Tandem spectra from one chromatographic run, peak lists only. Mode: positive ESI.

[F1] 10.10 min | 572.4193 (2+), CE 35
Product m/z | 87.044 | 87.080 | 89.059 | 101.059 | 101.096 | 103.075 | 131.106 | 133.085 | 145.122 | 147.101 | 159.138 | 184.073 | 189.148 | 191.127 | 203.164 | 205.143 | 563.904 | 572.417
intensity | 13 | 13 | 100 | 17 | 17 | 38 | 14 | 35 | 27 | 26 | 46 | 13 | 9 | 13 | 16 | 14 | 10 | 9

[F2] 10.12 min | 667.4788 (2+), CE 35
Product m/z | 89.059 | 101.059 | 101.096 | 103.075 | 104.107 | 131.106 | 133.085 | 145.122 | 147.101 | 159.137 | 177.112 | 178.286 | 184.073 | 191.127 | 203.164 | 205.143 | 502.329 | 667.478
intensity | 100 | 17 | 16 | 45 | 21 | 18 | 70 | 32 | 31 | 58 | 20 | 37 | 52 | 22 | 27 | 14 | 18 | 47

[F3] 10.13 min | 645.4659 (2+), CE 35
Product m/z | 89.059 | 101.059 | 101.096 | 103.075 | 131.106 | 133.085 | 145.122 | 147.101 | 159.137 | 177.112 | 178.290 | 184.073 | 189.148 | 191.127 | 203.164 | 205.143 | 256.693 | 645.464
intensity | 100 | 20 | 22 | 32 | 17 | 46 | 44 | 29 | 39 | 13 | 18 | 17 | 17 | 24 | 35 | 18 | 11 | 25

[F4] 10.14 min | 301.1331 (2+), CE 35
Product m/z | 79.054 | 86.096 | 91.054 | 104.107 | 105.070 | 125.000 | 140.984 | 141.982 | 155.000 | 163.015 | 167.000 | 181.026 | 184.073 | 240.099 | 259.001 | 292.127 | 294.110 | 315.028
intensity | 7 | 61 | 12 | 54 | 7 | 27 | 9 | 7 | 7 | 9 | 8 | 9 | 100 | 35 | 8 | 24 | 19 | 8

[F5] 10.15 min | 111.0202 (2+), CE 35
Product m/z | 42.034 | 75.935 | 88.503 | 97.508 | 100.011 | 116.962 | 134.972 | 157.988
intensity | 31 | 14 | 100 | 24 | 53 | 81 | 18 | 8

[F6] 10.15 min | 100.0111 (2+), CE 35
Product m/z | 41.038 | 42.034 | 43.018 | 44.013 | 44.049 | 55.018 | 55.054 | 57.044 | 58.029 | 58.065 | 69.033 | 72.044 | 72.080 | 77.041 | 82.065 | 83.085 | 144.852 | 178.288
intensity | 14 | 12 | 77 | 17 | 27 | 19 | 100 | 10 | 21 | 24 | 10 | 19 | 40 | 21 | 9 | 12 | 9 | 19

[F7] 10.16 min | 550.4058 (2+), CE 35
Product m/z | 87.044 | 87.080 | 89.059 | 101.059 | 101.096 | 103.075 | 104.107 | 115.111 | 131.106 | 133.086 | 145.122 | 147.101 | 159.138 | 178.287 | 184.073 | 191.128 | 203.164 | 205.143
intensity | 14 | 15 | 100 | 18 | 21 | 56 | 12 | 10 | 16 | 32 | 26 | 31 | 55 | 20 | 23 | 18 | 25 | 15

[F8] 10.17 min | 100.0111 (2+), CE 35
Product m/z | 42.034 | 43.018 | 55.054 | 59.060 | 60.044 | 72.080 | 178.289
intensity | 11 | 60 | 15 | 43 | 100 | 6 | 14

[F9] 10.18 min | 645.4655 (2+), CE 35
Product m/z | 89.059 | 101.059 | 101.096 | 103.075 | 104.106 | 131.106 | 133.085 | 145.122 | 147.101 | 159.137 | 161.117 | 177.112 | 184.073 | 191.127 | 203.163 | 205.143 | 600.260 | 645.464
intensity | 100 | 20 | 19 | 56 | 18 | 24 | 78 | 20 | 48 | 87 | 14 | 16 | 31 | 23 | 26 | 19 | 15 | 44

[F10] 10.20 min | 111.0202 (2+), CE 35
Product m/z | 42.034 | 75.935 | 88.503 | 97.508 | 100.011 | 116.962 | 134.972 | 157.988
intensity | 34 | 14 | 100 | 25 | 52 | 78 | 19 | 7

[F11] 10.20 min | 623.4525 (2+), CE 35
Product m/z | 87.044 | 89.059 | 101.059 | 101.096 | 103.075 | 131.106 | 133.085 | 145.122 | 147.101 | 159.137 | 177.112 | 178.292 | 191.127 | 203.163 | 205.143 | 217.180 | 577.257 | 623.451
intensity | 14 | 100 | 18 | 17 | 42 | 16 | 50 | 41 | 36 | 70 | 14 | 19 | 20 | 29 | 21 | 15 | 33 | 16

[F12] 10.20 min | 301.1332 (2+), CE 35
Product m/z | 81.070 | 86.096 | 91.054 | 104.107 | 125.000 | 140.984 | 141.982 | 149.602 | 149.612 | 149.622 | 149.632 | 155.000 | 184.073 | 240.099 | 259.002 | 292.128 | 292.629 | 294.110
intensity | 10 | 58 | 8 | 54 | 33 | 11 | 9 | 15 | 19 | 16 | 8 | 8 | 100 | 36 | 9 | 27 | 9 | 22

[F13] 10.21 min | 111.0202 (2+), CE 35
Product m/z | 42.034 | 58.932 | 75.935 | 88.503 | 97.508 | 100.011 | 116.962 | 134.972 | 157.988
intensity | 33 | 5 | 17 | 100 | 24 | 51 | 85 | 20 | 9

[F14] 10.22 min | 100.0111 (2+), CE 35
Product m/z | 42.034 | 43.018 | 44.013 | 44.021 | 44.049 | 55.018 | 55.054 | 56.049 | 57.044 | 58.029 | 58.065 | 72.044 | 72.080 | 77.041 | 83.012 | 178.280 | 178.286 | 178.300
intensity | 14 | 62 | 10 | 9 | 21 | 11 | 100 | 14 | 11 | 16 | 16 | 14 | 44 | 10 | 9 | 10 | 19 | 10

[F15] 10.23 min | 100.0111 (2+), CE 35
Product m/z | 42.034 | 43.018 | 55.054 | 59.060 | 60.044 | 72.080
intensity | 11 | 64 | 16 | 41 | 100 | 6

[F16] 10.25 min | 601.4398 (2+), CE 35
Product m/z | 89.059 | 101.059 | 101.096 | 103.075 | 104.106 | 131.106 | 133.085 | 145.122 | 147.101 | 159.137 | 161.117 | 178.289 | 184.073 | 191.127 | 203.163 | 205.143 | 217.179 | 601.438
intensity | 100 | 26 | 20 | 47 | 30 | 18 | 43 | 39 | 38 | 78 | 12 | 64 | 20 | 25 | 24 | 17 | 12 | 15

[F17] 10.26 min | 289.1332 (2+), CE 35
Product m/z | 67.054 | 81.070 | 86.096 | 95.085 | 104.107 | 125.000 | 143.000 | 178.285 | 181.026 | 184.073 | 190.003 | 217.938 | 240.099 | 259.001 | 280.127 | 289.132 | 315.028 | 338.165
intensity | 27 | 22 | 65 | 20 | 54 | 37 | 10 | 15 | 16 | 100 | 12 | 10 | 96 | 25 | 14 | 15 | 13 | 29

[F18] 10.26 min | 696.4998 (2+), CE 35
Product m/z | 101.059 | 103.075 | 131.106 | 133.085 | 145.122 | 147.101 | 149.601 | 149.611 | 149.621 | 149.630 | 159.137 | 177.112 | 184.073 | 191.127 | 203.163 | 205.142 | 217.179 | 696.497
intensity | 42 | 67 | 29 | 97 | 51 | 60 | 29 | 50 | 45 | 24 | 100 | 32 | 22 | 43 | 38 | 28 | 23 | 93

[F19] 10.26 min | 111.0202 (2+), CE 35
Product m/z | 42.034 | 58.932 | 75.935 | 88.503 | 97.508 | 100.011 | 116.962 | 134.972 | 157.988 | 178.288
intensity | 39 | 6 | 18 | 85 | 37 | 87 | 100 | 47 | 28 | 4

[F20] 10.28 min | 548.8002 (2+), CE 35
Product m/z | 86.096 | 104.107 | 125.000 | 184.073 | 338.165 | 502.329 | 503.332 | 520.339 | 521.230 | 521.342 | 548.799 | 576.258 | 577.257 | 578.257
intensity | 22 | 100 | 6 | 84 | 9 | 28 | 6 | 57 | 15 | 13 | 27 | 17 | 38 | 12

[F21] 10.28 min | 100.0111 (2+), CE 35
Product m/z | 42.034 | 43.018 | 44.013 | 44.021 | 44.049 | 55.018 | 55.054 | 56.049 | 58.029 | 58.065 | 61.010 | 72.044 | 72.080 | 75.026 | 77.041 | 82.065 | 83.085 | 178.287
intensity | 23 | 60 | 13 | 8 | 19 | 11 | 75 | 16 | 12 | 16 | 8 | 13 | 34 | 10 | 13 | 8 | 10 | 100

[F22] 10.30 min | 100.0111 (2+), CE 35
Product m/z | 42.034 | 43.018 | 55.054 | 59.060 | 60.044 | 72.080 | 178.284 | 178.294
intensity | 10 | 56 | 15 | 40 | 100 | 5 | 8 | 4

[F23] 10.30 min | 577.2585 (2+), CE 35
Product m/z | 86.096 | 104.107 | 178.288 | 184.073 | 255.954 | 256.979 | 257.478 | 259.001 | 338.164 | 379.088 | 379.587 | 474.157 | 518.184 | 521.230 | 547.223 | 547.721 | 548.221 | 577.257
intensity | 7 | 18 | 5 | 5 | 3 | 2 | 2 | 4 | 14 | 3 | 7 | 2 | 3 | 24 | 2 | 4 | 2 | 100

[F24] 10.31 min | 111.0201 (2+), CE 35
Product m/z | 42.034 | 75.935 | 88.503 | 97.508 | 100.011 | 116.962 | 134.972 | 157.988
intensity | 31 | 13 | 100 | 22 | 47 | 74 | 18 | 8

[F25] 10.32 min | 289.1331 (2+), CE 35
Product m/z | 67.054 | 81.070 | 86.096 | 95.085 | 104.107 | 124.999 | 131.000 | 178.285 | 178.295 | 181.026 | 184.073 | 190.003 | 217.938 | 240.099 | 259.001 | 277.011 | 289.132 | 338.164
intensity | 28 | 27 | 61 | 17 | 60 | 40 | 10 | 35 | 12 | 17 | 100 | 10 | 10 | 91 | 27 | 10 | 16 | 21

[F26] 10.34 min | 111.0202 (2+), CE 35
Product m/z | 42.034 | 58.932 | 75.935 | 88.503 | 89.005 | 97.508 | 100.011 | 116.962 | 134.972 | 157.988
intensity | 33 | 5 | 16 | 100 | 4 | 24 | 49 | 82 | 20 | 9

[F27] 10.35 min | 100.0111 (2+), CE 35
Product m/z | 42.034 | 43.018 | 44.013 | 44.049 | 53.038 | 55.018 | 55.054 | 56.049 | 58.029 | 58.065 | 59.031 | 61.010 | 69.033 | 72.044 | 72.080 | 75.026 | 77.042 | 83.085
intensity | 13 | 56 | 14 | 21 | 7 | 17 | 100 | 12 | 14 | 14 | 7 | 10 | 7 | 11 | 50 | 7 | 9 | 14

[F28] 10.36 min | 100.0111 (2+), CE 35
Product m/z | 42.034 | 43.018 | 55.054 | 59.060 | 60.044 | 72.080 | 178.291
intensity | 15 | 58 | 18 | 45 | 100 | 10 | 14

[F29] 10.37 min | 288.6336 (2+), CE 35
Product m/z | 67.054 | 81.070 | 86.096 | 93.070 | 95.085 | 104.107 | 125.000 | 131.000 | 178.285 | 181.026 | 184.073 | 240.099 | 256.024 | 256.094 | 259.001 | 280.127 | 314.030 | 338.165
intensity | 24 | 29 | 55 | 10 | 19 | 50 | 34 | 10 | 20 | 12 | 100 | 93 | 14 | 10 | 19 | 15 | 10 | 18

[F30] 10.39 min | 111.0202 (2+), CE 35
Product m/z | 42.034 | 58.932 | 75.935 | 88.503 | 97.508 | 100.011 | 116.962 | 134.972 | 157.988
intensity | 33 | 5 | 16 | 100 | 26 | 51 | 80 | 19 | 8

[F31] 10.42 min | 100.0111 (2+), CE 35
Product m/z | 41.038 | 42.034 | 43.018 | 44.013 | 44.021 | 44.049 | 55.018 | 55.054 | 58.029 | 58.065 | 70.065 | 72.044 | 72.080 | 75.026 | 77.041 | 82.065 | 83.085 | 178.289
intensity | 8 | 18 | 64 | 11 | 11 | 24 | 13 | 100 | 13 | 17 | 9 | 15 | 52 | 8 | 10 | 11 | 12 | 12

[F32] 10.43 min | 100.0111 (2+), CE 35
Product m/z | 42.034 | 43.018 | 44.049 | 55.054 | 59.060 | 60.044 | 72.080
intensity | 18 | 60 | 5 | 23 | 61 | 100 | 10

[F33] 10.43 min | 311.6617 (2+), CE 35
Product m/z | 69.070 | 81.070 | 86.096 | 93.069 | 95.085 | 97.065 | 104.107 | 105.070 | 109.101 | 123.080 | 178.289 | 184.073 | 201.046 | 219.057 | 240.099 | 259.001 | 315.028 | 505.140
intensity | 25 | 16 | 13 | 15 | 29 | 14 | 19 | 21 | 31 | 33 | 100 | 28 | 30 | 68 | 29 | 13 | 15 | 13

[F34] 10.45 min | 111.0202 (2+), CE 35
Product m/z | 42.034 | 58.932 | 75.935 | 88.503 | 93.946 | 97.508 | 100.011 | 116.962 | 134.972 | 157.988
intensity | 43 | 5 | 19 | 85 | 4 | 35 | 87 | 100 | 50 | 30

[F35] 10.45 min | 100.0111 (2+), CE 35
Product m/z | 42.034 | 43.018 | 55.054 | 59.060 | 60.044 | 72.081 | 149.597 | 149.607 | 149.617 | 149.627
intensity | 12 | 54 | 19 | 53 | 100 | 10 | 4 | 8 | 9 | 6

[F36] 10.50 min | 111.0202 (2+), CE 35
Product m/z | 42.034 | 58.932 | 75.935 | 88.503 | 93.946 | 97.508 | 100.011 | 116.962 | 134.972 | 157.988
intensity | 38 | 5 | 16 | 76 | 4 | 35 | 83 | 100 | 50 | 32

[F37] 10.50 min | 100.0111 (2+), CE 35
Product m/z | 42.034 | 43.018 | 44.013 | 44.049 | 55.054 | 56.049 | 57.057 | 58.029 | 58.065 | 59.031 | 72.044 | 72.080 | 75.026 | 77.041 | 82.065 | 83.085 | 178.286 | 178.295
intensity | 13 | 55 | 8 | 25 | 100 | 16 | 9 | 14 | 17 | 8 | 11 | 50 | 6 | 14 | 7 | 14 | 57 | 11

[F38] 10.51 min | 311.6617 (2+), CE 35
Product m/z | 69.070 | 83.085 | 95.085 | 97.064 | 107.085 | 109.101 | 123.080 | 149.591 | 149.600 | 149.610 | 149.620 | 149.630 | 149.639 | 184.073 | 201.046 | 219.056 | 240.100 | 259.002
intensity | 30 | 24 | 40 | 30 | 21 | 29 | 37 | 22 | 49 | 83 | 69 | 42 | 20 | 27 | 37 | 100 | 23 | 23

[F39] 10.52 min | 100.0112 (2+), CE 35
Product m/z | 42.034 | 43.018 | 44.049 | 55.054 | 59.060 | 60.044 | 72.080
intensity | 21 | 72 | 6 | 29 | 73 | 100 | 11

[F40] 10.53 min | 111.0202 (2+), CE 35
Product m/z | 42.034 | 75.935 | 88.503 | 97.508 | 100.011 | 116.962 | 134.972 | 157.988
intensity | 34 | 15 | 100 | 23 | 50 | 82 | 20 | 9

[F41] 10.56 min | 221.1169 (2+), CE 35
Product m/z | 57.070 | 95.085 | 105.069 | 109.064 | 109.101 | 111.044 | 119.085 | 121.101 | 123.080 | 133.101 | 147.117 | 150.099 | 161.096 | 167.982 | 178.290 | 180.102 | 190.998 | 221.117
intensity | 21 | 22 | 32 | 25 | 24 | 22 | 28 | 23 | 34 | 29 | 22 | 29 | 24 | 23 | 100 | 27 | 31 | 41

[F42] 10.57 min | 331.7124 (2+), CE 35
Product m/z | 71.085 | 81.070 | 86.096 | 95.085 | 104.107 | 109.101 | 169.085 | 178.289 | 184.073 | 195.035 | 240.099 | 256.024 | 259.001 | 277.011 | 291.147 | 311.661 | 314.029 | 315.028
intensity | 35 | 28 | 33 | 55 | 27 | 25 | 29 | 91 | 29 | 33 | 100 | 49 | 52 | 25 | 24 | 26 | 63 | 42

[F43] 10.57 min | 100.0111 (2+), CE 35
Product m/z | 42.034 | 43.018 | 44.013 | 44.021 | 44.049 | 55.018 | 55.054 | 56.049 | 57.044 | 57.057 | 58.029 | 58.065 | 70.065 | 72.044 | 72.080 | 77.041 | 83.085 | 178.290
intensity | 13 | 49 | 9 | 8 | 22 | 7 | 100 | 8 | 6 | 6 | 10 | 11 | 10 | 8 | 50 | 14 | 9 | 15

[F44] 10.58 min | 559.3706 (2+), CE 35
Product m/z | 86.096 | 149.592 | 149.602 | 149.612 | 149.622 | 149.632 | 163.015 | 178.288 | 184.073 | 285.242 | 337.166 | 338.165 | 408.247 | 476.314 | 478.328 | 479.331 | 502.328 | 503.330
intensity | 23 | 8 | 18 | 24 | 19 | 10 | 6 | 7 | 16 | 11 | 14 | 44 | 6 | 6 | 100 | 21 | 33 | 9

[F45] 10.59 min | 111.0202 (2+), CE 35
Product m/z | 42.034 | 75.935 | 88.503 | 97.508 | 100.011 | 116.962 | 134.972 | 157.988
intensity | 35 | 14 | 100 | 24 | 51 | 80 | 18 | 8

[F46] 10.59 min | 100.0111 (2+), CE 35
Product m/z | 42.034 | 43.018 | 44.049 | 55.054 | 58.065 | 59.060 | 60.044 | 70.065 | 72.080 | 83.085 | 178.284 | 178.293
intensity | 17 | 71 | 6 | 35 | 5 | 77 | 100 | 5 | 15 | 4 | 11 | 8

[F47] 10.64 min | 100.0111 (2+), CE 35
Product m/z | 42.034 | 43.018 | 44.021 | 44.049 | 55.054 | 56.049 | 57.057 | 58.029 | 58.065 | 61.010 | 70.065 | 72.044 | 72.080 | 75.026 | 77.042 | 83.085 | 93.036 | 178.289
intensity | 6 | 52 | 7 | 19 | 100 | 7 | 9 | 7 | 12 | 9 | 9 | 9 | 54 | 6 | 9 | 14 | 6 | 8

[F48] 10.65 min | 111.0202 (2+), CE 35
Product m/z | 42.034 | 75.935 | 88.503 | 97.508 | 100.011 | 116.962 | 134.972 | 157.988
intensity | 32 | 15 | 100 | 26 | 52 | 72 | 18 | 9

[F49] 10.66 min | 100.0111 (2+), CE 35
Product m/z | 42.034 | 43.018 | 44.013 | 44.049 | 55.054 | 58.028 | 58.065 | 59.060 | 60.044 | 72.080 | 83.085 | 149.597 | 149.607 | 149.617 | 149.627
intensity | 23 | 80 | 5 | 7 | 39 | 5 | 6 | 91 | 100 | 17 | 4 | 6 | 10 | 12 | 8

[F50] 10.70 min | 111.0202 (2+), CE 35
Product m/z | 42.034 | 58.932 | 75.935 | 88.503 | 97.508 | 100.011 | 116.962 | 134.972 | 157.988
intensity | 32 | 4 | 17 | 100 | 26 | 54 | 83 | 20 | 9

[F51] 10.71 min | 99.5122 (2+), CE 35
Product m/z | 42.034 | 43.018 | 44.013 | 44.049 | 55.054 | 56.049 | 57.057 | 58.029 | 58.052 | 58.065 | 70.065 | 72.044 | 72.068 | 72.080 | 75.026 | 83.085 | 178.284 | 178.294
intensity | 23 | 33 | 7 | 19 | 100 | 12 | 8 | 8 | 13 | 16 | 9 | 9 | 17 | 45 | 6 | 9 | 29 | 15

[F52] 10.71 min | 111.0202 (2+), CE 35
Product m/z | 42.034 | 58.932 | 75.935 | 88.503 | 97.508 | 100.011 | 100.513 | 116.962 | 134.972 | 157.988
intensity | 32 | 5 | 14 | 100 | 24 | 51 | 4 | 80 | 21 | 9

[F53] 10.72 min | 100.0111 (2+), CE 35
Product m/z | 42.034 | 43.018 | 44.049 | 55.054 | 59.060 | 60.044 | 72.080
intensity | 23 | 75 | 7 | 34 | 79 | 100 | 13

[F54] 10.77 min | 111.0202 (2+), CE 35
Product m/z | 42.034 | 58.932 | 75.935 | 88.503 | 97.508 | 100.011 | 116.962 | 134.972 | 157.988 | 178.289
intensity | 32 | 4 | 16 | 100 | 25 | 52 | 84 | 20 | 9 | 5

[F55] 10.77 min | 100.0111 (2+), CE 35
Product m/z | 42.034 | 43.018 | 44.013 | 44.049 | 55.054 | 56.049 | 57.057 | 58.029 | 58.052 | 58.065 | 70.065 | 72.044 | 72.068 | 72.080 | 75.026 | 77.041 | 83.085 | 178.289
intensity | 13 | 28 | 6 | 15 | 100 | 6 | 6 | 10 | 6 | 10 | 12 | 7 | 6 | 43 | 7 | 9 | 9 | 28

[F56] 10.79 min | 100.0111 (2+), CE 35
Product m/z | 42.034 | 43.018 | 44.013 | 44.049 | 55.054 | 58.065 | 59.060 | 60.044 | 72.080 | 77.041 | 178.291
intensity | 27 | 69 | 6 | 7 | 37 | 7 | 100 | 80 | 17 | 5 | 10

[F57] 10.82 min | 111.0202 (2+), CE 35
Product m/z | 42.034 | 75.935 | 88.503 | 97.508 | 100.011 | 116.961 | 134.972 | 157.988 | 178.291
intensity | 35 | 16 | 100 | 27 | 55 | 84 | 21 | 8 | 5

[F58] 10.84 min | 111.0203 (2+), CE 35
Product m/z | 42.034 | 58.932 | 75.935 | 88.503 | 89.005 | 97.508 | 100.011 | 116.962 | 134.972 | 157.988
intensity | 34 | 4 | 17 | 100 | 4 | 24 | 56 | 81 | 21 | 9

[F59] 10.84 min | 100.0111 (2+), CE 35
Product m/z | 41.038 | 42.034 | 43.018 | 44.049 | 53.038 | 55.054 | 56.049 | 57.057 | 58.029 | 58.065 | 70.065 | 72.044 | 72.080 | 77.041 | 82.065 | 83.085 | 178.282 | 178.291
intensity | 7 | 19 | 41 | 20 | 4 | 100 | 7 | 7 | 6 | 12 | 10 | 7 | 48 | 6 | 4 | 11 | 6 | 30

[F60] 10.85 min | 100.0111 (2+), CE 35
Product m/z | 42.034 | 43.018 | 44.013 | 44.049 | 55.054 | 58.028 | 58.065 | 59.060 | 60.044 | 72.080 | 149.602 | 149.613 | 149.623
intensity | 27 | 66 | 5 | 7 | 39 | 5 | 4 | 100 | 70 | 19 | 6 | 9 | 7

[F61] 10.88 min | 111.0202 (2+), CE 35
Product m/z | 42.034 | 58.932 | 75.935 | 88.503 | 91.005 | 93.946 | 97.508 | 100.011 | 116.962 | 134.972 | 157.988 | 178.289
intensity | 41 | 6 | 18 | 86 | 4 | 5 | 38 | 96 | 100 | 50 | 32 | 5

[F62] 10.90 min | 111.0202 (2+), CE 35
Product m/z | 42.034 | 75.935 | 88.503 | 89.005 | 97.508 | 100.011 | 116.962 | 134.972 | 157.988
intensity | 30 | 14 | 100 | 4 | 21 | 49 | 76 | 18 | 8

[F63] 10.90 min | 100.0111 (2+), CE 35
Product m/z | 42.034 | 43.018 | 44.049 | 55.018 | 55.054 | 57.057 | 58.065 | 70.065 | 72.044 | 72.081 | 77.041 | 82.065 | 83.085 | 178.289
intensity | 6 | 34 | 18 | 5 | 100 | 8 | 10 | 7 | 4 | 43 | 7 | 4 | 9 | 22

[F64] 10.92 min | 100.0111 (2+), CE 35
Product m/z | 42.034 | 43.018 | 44.049 | 55.054 | 58.065 | 59.060 | 60.044 | 70.065 | 72.080
intensity | 28 | 63 | 8 | 43 | 4 | 100 | 58 | 4 | 21

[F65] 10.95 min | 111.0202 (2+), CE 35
Product m/z | 42.034 | 58.932 | 75.935 | 88.503 | 93.946 | 97.508 | 100.011 | 116.962 | 134.972 | 157.988 | 178.288
intensity | 39 | 5 | 14 | 95 | 4 | 36 | 100 | 92 | 46 | 30 | 5

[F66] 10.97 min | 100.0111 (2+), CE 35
Product m/z | 41.038 | 42.034 | 43.018 | 44.013 | 44.021 | 44.049 | 55.054 | 56.049 | 57.057 | 58.029 | 58.065 | 59.031 | 70.065 | 72.081 | 77.041 | 82.065 | 83.085 | 178.292
intensity | 6 | 8 | 35 | 5 | 5 | 23 | 100 | 6 | 9 | 6 | 10 | 5 | 8 | 46 | 8 | 6 | 7 | 16

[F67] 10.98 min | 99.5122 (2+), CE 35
Product m/z | 42.034 | 43.018 | 44.049 | 55.054 | 59.060 | 60.044 | 72.081 | 101.071 | 178.286
intensity | 20 | 61 | 9 | 47 | 100 | 63 | 22 | 5 | 16

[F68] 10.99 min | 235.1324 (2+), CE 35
Product m/z | 86.096 | 149.606 | 149.616 | 194.117
intensity | 100 | 4 | 5 | 4

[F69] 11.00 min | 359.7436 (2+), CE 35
Product m/z | 71.085 | 81.070 | 83.085 | 85.101 | 95.085 | 97.064 | 97.101 | 109.101 | 167.982 | 208.995 | 240.129 | 240.629 | 241.021 | 241.128 | 242.019 | 405.214 | 406.212 | 462.239
intensity | 51 | 43 | 33 | 43 | 100 | 32 | 31 | 57 | 54 | 41 | 71 | 48 | 71 | 44 | 95 | 40 | 86 | 41

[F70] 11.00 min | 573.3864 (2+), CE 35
Product m/z | 86.096 | 163.015 | 178.287 | 184.073 | 190.003 | 313.273 | 332.176 | 337.167 | 338.165 | 339.167 | 406.212 | 408.247 | 419.256 | 478.329 | 479.332 | 502.329 | 503.331 | 644.443
intensity | 24 | 7 | 21 | 32 | 6 | 8 | 7 | 16 | 53 | 6 | 6 | 7 | 7 | 100 | 18 | 44 | 8 | 7

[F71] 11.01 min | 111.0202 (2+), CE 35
Product m/z | 42.034 | 58.932 | 75.935 | 88.503 | 93.946 | 97.508 | 100.011 | 116.962 | 134.972 | 157.988 | 178.289
intensity | 40 | 5 | 18 | 92 | 5 | 33 | 100 | 95 | 47 | 29 | 4

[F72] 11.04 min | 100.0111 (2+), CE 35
Product m/z | 42.034 | 43.018 | 44.013 | 44.049 | 53.038 | 55.054 | 56.049 | 57.044 | 57.057 | 58.028 | 58.065 | 59.031 | 70.065 | 72.080 | 77.041 | 82.065 | 83.085 | 178.292
intensity | 12 | 42 | 4 | 20 | 5 | 100 | 8 | 5 | 9 | 6 | 12 | 7 | 11 | 52 | 6 | 5 | 12 | 6

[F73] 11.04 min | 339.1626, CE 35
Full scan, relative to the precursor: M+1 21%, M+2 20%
Product m/z | 54.062 | 67.054 | 69.070 | 81.070 | 83.085 | 95.085 | 97.101 | 109.101 | 121.101 | 123.080 | 132.995 | 135.116 | 144.995 | 159.011 | 176.985 | 187.006 | 191.001 | 254.108
intensity | 58 | 43 | 61 | 63 | 62 | 89 | 44 | 65 | 68 | 74 | 64 | 47 | 78 | 52 | 80 | 66 | 100 | 55

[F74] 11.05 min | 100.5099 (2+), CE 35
Product m/z | 42.034 | 43.018 | 44.049 | 55.054 | 56.049 | 58.065 | 59.060 | 60.044 | 72.081
intensity | 33 | 62 | 9 | 43 | 4 | 7 | 100 | 47 | 18

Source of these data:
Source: Homo sapiens
MS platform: Thermo Orbitrap Fusion Lumos Tribrid
Sample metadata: time: day 28 after CAR T infusion; method: reversed-phase positive; clinical group: leukemia, short-term responder to CD19 CAR T therapy; material: bone marrow serum; treatment: CD19 CAR T cell therapy; sample source: Bone marrow serum
Data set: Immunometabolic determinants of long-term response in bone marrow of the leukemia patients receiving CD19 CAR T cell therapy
